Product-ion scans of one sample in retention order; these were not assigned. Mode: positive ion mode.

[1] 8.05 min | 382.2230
# mass/charge	Int.
125.0598	0.09
139.0756	0.08
147.1170	0.10
195.1381	0.09
217.1228	0.08
255.1746	0.07
273.1848	0.20
283.1693	0.09
291.1951	0.18
301.1797	0.25
319.1898	0.19
329.1750	0.06
347.1859	1.00
365.1970	0.53

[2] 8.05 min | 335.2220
# mass/charge	Int.
81.0701	0.20
95.0856	0.27
119.0856	0.19
159.1171	0.22
171.1170	0.25
173.1327	0.37
205.1226	0.31
217.1226	0.25
219.1383	0.30
243.1382	0.38
299.2003	0.44
305.2110	0.53
317.2111	1.00
335.2217	0.52

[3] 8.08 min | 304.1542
# mass/charge	Int.
147.0442	0.41
149.0598	0.12
207.1172	0.05
223.1123	1.00
241.1227	0.39
255.1226	0.05
269.1171	0.20
287.1278	0.79
304.1550	0.04

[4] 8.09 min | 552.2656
# mass/charge	Int.
87.0442	0.32
105.0547	0.07
155.0705	1.00
173.0811	0.23
191.0916	0.11
241.1072	0.13
259.1177	0.27
277.1283	0.09
345.1550	0.11
363.1652	0.06

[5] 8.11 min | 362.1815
# mass/charge	Int.
87.0443	0.14
143.0706	0.05
155.0704	1.00
173.0812	0.10
241.1071	0.11
259.1176	0.15
345.1548	0.15

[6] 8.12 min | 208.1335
# mass/charge	Int.
84.9599	1.00
102.9704	0.19
120.9809	0.08
125.9863	0.16
139.0755	0.08
143.9970	0.34
208.1330	0.44

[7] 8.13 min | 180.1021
# mass/charge	Int.
120.0445	0.06
137.0473	0.28
152.0709	0.90
165.0787	0.24
180.1022	1.00

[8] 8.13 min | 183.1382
# mass/charge	Int.
81.0701	0.05
91.0543	0.08
93.0700	1.00
95.0856	0.04
105.0700	0.09
107.0856	0.06
123.1170	0.07
125.0962	0.71
133.1013	0.54
151.1119	0.20
183.1382	0.05

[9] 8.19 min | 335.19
# mass/charge	Int.
95.0856	0.62
107.0857	0.59
119.0858	0.57
133.1014	0.66
145.1015	0.48
159.1172	0.57
171.1169	0.53
173.1330	0.49
229.1226	0.48
243.1386	0.55
257.1535	0.52
271.1695	0.51
317.1749	0.87
317.2116	1.00

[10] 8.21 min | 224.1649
# mass/charge	Int.
138.0915	0.05
150.0911	0.03
152.1072	0.04
163.0996	0.04
164.1072	0.25
178.1229	0.05
206.1543	0.77
224.1650	1.00

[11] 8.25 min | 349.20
# mass/charge	Int.
93.0702	0.28
95.0858	0.29
105.0701	0.30
107.0858	0.36
119.0858	0.31
121.1012	0.28
143.0858	0.28
145.1015	0.31
187.1119	0.30
229.1231	0.33
271.1358	0.32
271.1678	0.34
331.1905	0.53
349.2010	1.00

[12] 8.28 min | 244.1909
# mass/charge	Int.
81.0701	0.06
83.0858	0.08
93.0700	0.07
107.0857	0.06
121.1013	0.05
149.1327	0.27
159.1171	0.05
166.1593	0.20
167.1432	0.13
177.1276	0.04
184.1698	0.05
194.1541	0.06
212.1648	1.00

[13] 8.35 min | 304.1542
# mass/charge	Int.
147.0442	1.00
149.0598	0.10
173.0598	0.04
223.1121	0.51
241.1225	0.55
269.1172	0.23
287.1277	0.71

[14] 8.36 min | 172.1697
# mass/charge	Int.
109.1013	0.02
116.1071	0.18
130.1592	0.18
172.1698	1.00

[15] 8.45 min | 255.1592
# mass/charge	Int.
95.0857	0.06
109.1014	0.18
125.0962	0.05
135.0805	0.05
137.0963	0.06
139.0755	0.13
149.1328	0.12
151.1484	0.11
167.1433	0.08
191.1433	0.04
195.1382	1.00
255.1599	0.09

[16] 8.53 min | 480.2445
# mass/charge	Int.
87.0443	0.41
101.0599	0.20
119.0705	0.20
155.0705	1.00
173.0811	0.26
187.0969	0.07
191.0917	0.05
205.1074	0.19
241.1072	0.09
259.1178	0.23
291.1440	0.18
447.3473	0.04

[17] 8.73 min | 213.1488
# mass/charge	Int.
81.0702	0.05
83.0858	0.06
93.0701	0.04
95.0857	0.04
109.0649	0.06
111.0806	0.05
127.0755	1.00
135.1169	0.04
139.0756	0.13
171.1380	0.04
195.1382	0.53
213.1475	0.17

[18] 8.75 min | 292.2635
# mass/charge	Int.
113.0599	0.01
113.1326	0.02
135.0806	0.06
180.1385	0.12
191.1430	0.01
247.2060	0.05
251.1467	0.01
292.2632	1.00

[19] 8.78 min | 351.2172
# mass/charge	Int.
95.0856	0.20
107.0857	0.45
115.0756	0.16
119.0857	0.16
145.1012	0.15
149.0960	0.14
159.1169	0.22
167.1069	0.74
235.1329	0.44
243.2110	0.30
287.2003	1.00
315.1955	0.18
333.2060	0.31
351.2159	0.29

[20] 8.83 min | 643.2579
# mass/charge	Int.
195.0632	0.24
213.0734	0.07
281.0995	0.43
299.1098	0.13
367.1373	0.27
385.1468	0.17
453.1729	0.13
471.1870	0.07
539.2085	0.07
557.2219	0.06
643.2568	1.00

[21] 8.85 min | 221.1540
# mass/charge	Int.
93.0700	0.09
95.0493	1.00
105.0701	0.07
119.0857	0.10
121.1013	0.07
133.1013	0.06
145.1014	0.07
147.0806	0.07
161.0964	0.06
161.1327	0.09
163.1119	0.08
185.1329	0.12
203.1434	0.15
221.1539	0.21

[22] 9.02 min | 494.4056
# mass/charge	Int.
88.0758	0.04
101.0598	0.03
102.0914	0.03
132.1020	0.03
146.1178	0.05
212.2376	0.02
238.2527	0.02
256.2636	0.29
300.2896	0.43
344.3164	0.08
388.3429	0.06
432.3688	0.12
476.3951	0.06
494.4056	1.00

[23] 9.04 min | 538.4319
# mass/charge	Int.
88.0759	0.04
89.0599	0.02
102.0914	0.03
132.1022	0.04
146.1177	0.04
212.2377	0.02
238.2533	0.02
256.2637	0.30
300.2896	0.42
344.3164	0.07
432.3688	0.03
476.3950	0.10
520.4209	0.08
538.4319	1.00

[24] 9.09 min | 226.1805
# mass/charge	Int.
81.0701	0.28
83.0858	0.24
93.0701	0.12
95.0857	0.21
97.1013	0.15
107.0857	0.19
121.1013	0.18
163.1484	0.35
173.1327	0.11
180.1749	0.76
181.1590	0.12
198.1855	0.09
208.1699	0.09
226.1803	1.00

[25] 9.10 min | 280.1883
# mass/charge	Int.
95.0856	0.01
109.1013	0.01
222.1285	0.01
231.1380	0.01
239.1461	0.01
265.1813	0.01
280.1867	1.00

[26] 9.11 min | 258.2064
# mass/charge	Int.
81.0701	0.09
83.0858	0.06
95.0857	0.08
97.1013	0.05
107.0857	0.08
121.1013	0.06
163.1483	0.20
173.1327	0.07
180.1749	0.21
181.1589	0.10
208.1698	0.05
226.1806	1.00

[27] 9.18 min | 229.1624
# mass/charge	Int.
77.0058	0.06
81.0701	0.08
83.0857	0.07
91.0213	0.04
95.0856	0.11
97.1013	0.08
105.0370	0.04
109.1013	0.14
111.1169	0.02
119.0526	0.02
123.1169	0.11
137.1326	0.02
179.1796	0.05
229.1622	1.00

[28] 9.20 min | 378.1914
# mass/charge	Int.
91.0544	0.05
109.0286	0.15
109.0650	0.11
111.0442	0.05
135.0442	0.11
137.0599	1.00
163.0756	0.40
181.0862	0.16
201.1124	0.13
225.1124	0.12
361.1646	0.06
378.1926	0.12

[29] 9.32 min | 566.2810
# mass/charge	Int.
87.0442	0.22
101.0599	0.13
109.1016	0.04
119.0704	0.11
119.0856	0.07
135.0806	0.07
155.0704	1.00
173.0812	0.18
205.1076	0.09
214.2534	0.09
241.1075	0.08
259.1177	0.20
291.1429	0.12
447.3429	0.06

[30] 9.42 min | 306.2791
# mass/charge	Int.
81.0702	0.01
85.1014	0.19
95.0856	0.01
127.1483	0.02
129.0183	0.01
135.0805	0.06
163.1117	0.01
177.1275	0.02
180.1384	0.14
261.2213	0.06
265.1615	0.02
271.1682	0.01
289.1792	0.01
306.2793	1.00

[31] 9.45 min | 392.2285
# mass/charge	Int.
83.0494	0.07
97.0649	0.06
111.0442	0.54
115.0755	0.29
129.0547	0.23
143.0705	0.48
161.0811	0.49
183.1019	0.12
215.1282	1.00
361.1860	0.05

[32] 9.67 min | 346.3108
# mass/charge	Int.
83.0858	0.01
91.0543	0.01
95.0856	0.01
100.1122	0.03
113.1325	0.01
114.1278	0.10
135.0805	0.06
135.1166	0.01
233.1902	0.12
234.1856	0.05
247.2059	0.03
284.2948	0.01
328.2987	0.01
346.3107	1.00

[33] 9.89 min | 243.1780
# mass/charge	Int.
77.0058	0.05
81.0701	0.11
83.0857	0.05
91.0213	0.02
95.0856	0.15
97.1013	0.07
109.1013	0.12
111.1170	0.05
119.0527	0.02
123.1169	0.09
133.0683	0.03
137.1326	0.05
193.1953	0.04
243.1777	1.00

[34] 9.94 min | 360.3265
# mass/charge	Int.
85.1014	0.15
100.1123	0.05
114.0916	0.05
114.1279	0.16
127.1482	0.02
129.0183	0.02
135.0806	0.06
163.1120	0.06
177.1278	0.04
234.1855	0.05
247.2060	0.11
261.2214	0.04
342.3154	0.02
360.3267	1.00

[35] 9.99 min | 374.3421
# mass/charge	Int.
83.0857	0.01
85.1013	0.12
114.1278	0.12
126.1278	0.02
127.1482	0.01
135.0805	0.03
166.1228	0.03
191.1430	0.01
248.2010	0.02
261.2213	0.02
292.2632	0.02
374.3416	1.00

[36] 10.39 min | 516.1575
# mass/charge	Int.
91.0575	0.22
344.9770	0.54
415.0372	0.16
516.1578	1.00

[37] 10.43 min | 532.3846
# mass/charge	Int.
81.0700	0.15
89.0598	1.00
93.0700	0.15
121.0649	0.49
133.0862	0.76
147.0809	0.19
165.0912	0.36
177.1123	0.19
209.1165	0.18
233.1905	0.36
270.3148	0.22
277.2164	0.50
403.2327	0.33
515.3592	0.27

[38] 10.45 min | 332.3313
# mass/charge	Int.
91.0543	0.36
240.2687	0.22
332.3310	1.00

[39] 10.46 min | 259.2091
# mass/charge	Int.
77.0058	0.08
81.0701	0.04
83.0857	0.15
85.1014	0.04
87.0265	0.03
91.0213	0.05
95.0856	0.04
97.1013	0.13
105.0370	0.04
111.1169	0.05
119.0527	0.03
133.0683	0.03
147.0839	0.03
259.2090	1.00

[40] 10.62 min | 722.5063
# mass/charge	Int.
85.1014	0.20
87.0443	0.24
89.0599	1.00
121.0649	0.17
131.0705	0.08
133.0861	0.69
147.0806	0.12
149.0963	0.08
165.0914	0.08
175.0974	0.05
177.1125	0.15
247.2059	0.23
291.2319	0.32
335.2596	0.05

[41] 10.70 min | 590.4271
# mass/charge	Int.
85.1015	0.18
87.0442	0.13
89.0599	1.00
121.0649	0.32
133.0862	0.69
135.0808	0.14
147.0805	0.18
149.0966	0.19
165.0913	0.22
177.1125	0.16
247.2059	0.16
270.3157	0.54
291.2323	0.35
573.3985	0.12

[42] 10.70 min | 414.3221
# mass/charge	Int.
85.1014	0.21
89.0599	0.52
93.0700	0.08
121.0649	0.75
133.0861	0.26
147.0806	0.06
165.0913	0.49
177.1125	0.07
209.1175	0.12
247.2059	0.06
271.1542	1.00
291.2319	0.05
397.2956	0.06
414.3162	0.07

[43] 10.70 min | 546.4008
# mass/charge	Int.
85.1015	0.19
89.0599	1.00
121.0649	0.39
133.0861	0.72
135.0806	0.09
147.0807	0.12
149.0963	0.13
165.0914	0.27
177.1127	0.18
209.1176	0.12
247.2061	0.18
291.2317	0.38
403.2329	0.20
529.3743	0.18

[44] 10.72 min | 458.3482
# mass/charge	Int.
85.1014	0.25
89.0599	0.92
93.0701	0.10
121.0649	0.79
133.0861	0.70
147.0805	0.10
149.0963	0.07
165.0912	0.56
177.1127	0.11
209.1174	0.24
247.2057	0.19
291.2319	0.24
315.1805	1.00
441.3215	0.26

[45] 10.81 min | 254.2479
# mass/charge	Int.
81.0701	0.22
83.0857	0.49
95.0856	0.20
97.0649	0.14
97.1013	0.38
100.0757	0.17
109.1012	0.16
114.0915	0.18
121.1013	0.21
135.1169	0.25
149.1326	0.18
219.2110	0.44
237.2214	0.29
254.2478	1.00

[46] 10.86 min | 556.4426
# mass/charge	Int.
85.1014	0.15
87.0442	0.05
89.0598	1.00
97.1013	0.04
117.0912	0.06
133.0861	0.55
177.1124	0.20
257.2476	0.08
301.2741	0.05
371.2280	0.06
539.4160	0.08

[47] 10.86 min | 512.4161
# mass/charge	Int.
85.1013	0.17
89.0598	1.00
97.1013	0.05
117.0911	0.05
133.0860	0.59
177.1123	0.18
257.2476	0.07
301.2735	0.05
327.2014	0.09
495.3895	0.12

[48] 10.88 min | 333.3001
# mass/charge	Int.
85.1014	0.57
89.0598	1.00
107.0706	0.05
133.0860	0.23
147.1168	0.04
151.0966	0.57
173.1326	0.04
187.1483	0.06
283.2420	0.16

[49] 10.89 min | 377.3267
# mass/charge	Int.
85.1014	0.39
89.0598	1.00
95.0855	0.05
107.0705	0.06
111.1170	0.07
133.0861	0.52
151.0966	0.08
177.1125	0.11
195.1229	0.46

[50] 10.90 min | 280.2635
# mass/charge	Int.
81.0701	0.85
83.0857	0.49
95.0856	0.99
97.1013	0.42
109.1013	0.67
121.1013	0.30
123.1169	0.39
133.1013	0.29
135.1169	0.25
147.1170	0.28
149.1326	0.24
245.2265	0.70
263.2370	1.00
280.2633	0.68

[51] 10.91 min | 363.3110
# mass/charge	Int.
85.1014	0.17
89.0599	1.00
107.0704	0.06
133.0861	0.36
151.0967	0.06
177.1124	0.06
195.1230	0.18
363.3093	0.04

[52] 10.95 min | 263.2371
# mass/charge	Int.
81.0701	0.57
93.0702	0.13
95.0857	0.64
109.1013	0.46
121.1014	0.16
123.1168	0.22
133.1011	0.12
135.1170	0.13
147.1171	0.09
149.1325	0.10
161.1325	0.12
163.1483	0.10
245.2266	0.31
263.2370	1.00

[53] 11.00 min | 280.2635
# mass/charge	Int.
81.0701	0.73
83.0857	0.44
95.0856	0.86
97.1013	0.37
109.1013	0.60
121.1012	0.23
123.1169	0.36
133.1013	0.24
135.1169	0.21
147.1170	0.26
161.1327	0.24
245.2265	0.72
263.2370	1.00
280.2627	0.70

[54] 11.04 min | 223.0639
# mass/charge	Int.
95.0857	0.11
107.0858	0.15
109.0654	0.10
149.0234	0.24
163.1118	0.24
167.0705	0.11
177.1281	0.11
223.0644	1.00

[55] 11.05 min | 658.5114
# mass/charge	Int.
85.1014	0.16
87.0442	0.08
89.0598	1.00
117.0911	0.07
133.0861	0.53
177.1125	0.17
227.2009	0.10
271.2627	0.05
447.3465	0.04

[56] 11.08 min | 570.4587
# mass/charge	Int.
85.1014	0.16
87.0442	0.05
89.0599	1.00
117.0911	0.06
133.0861	0.58
177.1124	0.18
227.2012	0.05
237.0794	0.05
271.2632	0.07
371.2287	0.05
553.4318	0.08

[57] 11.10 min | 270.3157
# mass/charge	Int.
270.1314	0.14
270.2218	0.21
270.3157	1.00

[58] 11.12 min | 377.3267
# mass/charge	Int.
85.1014	0.14
89.0599	1.00
107.0704	0.06
133.0861	0.36
151.0969	0.05
177.1125	0.07
195.1230	0.21
336.2437	0.04

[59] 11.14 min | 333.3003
# mass/charge	Int.
85.1014	0.17
89.0598	1.00
107.0703	0.05
133.0860	0.18
151.0967	0.35

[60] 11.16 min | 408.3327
# mass/charge	Int.
85.1014	0.07
87.0442	0.04
89.0598	0.14
117.0547	1.00
163.0967	0.06
223.1180	0.15

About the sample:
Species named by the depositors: Coral reef
Material: seawater exudate (dissolved organic matter)
Setting: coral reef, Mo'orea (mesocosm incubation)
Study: IIN - Coral Reef Metabolites Moorea
Repository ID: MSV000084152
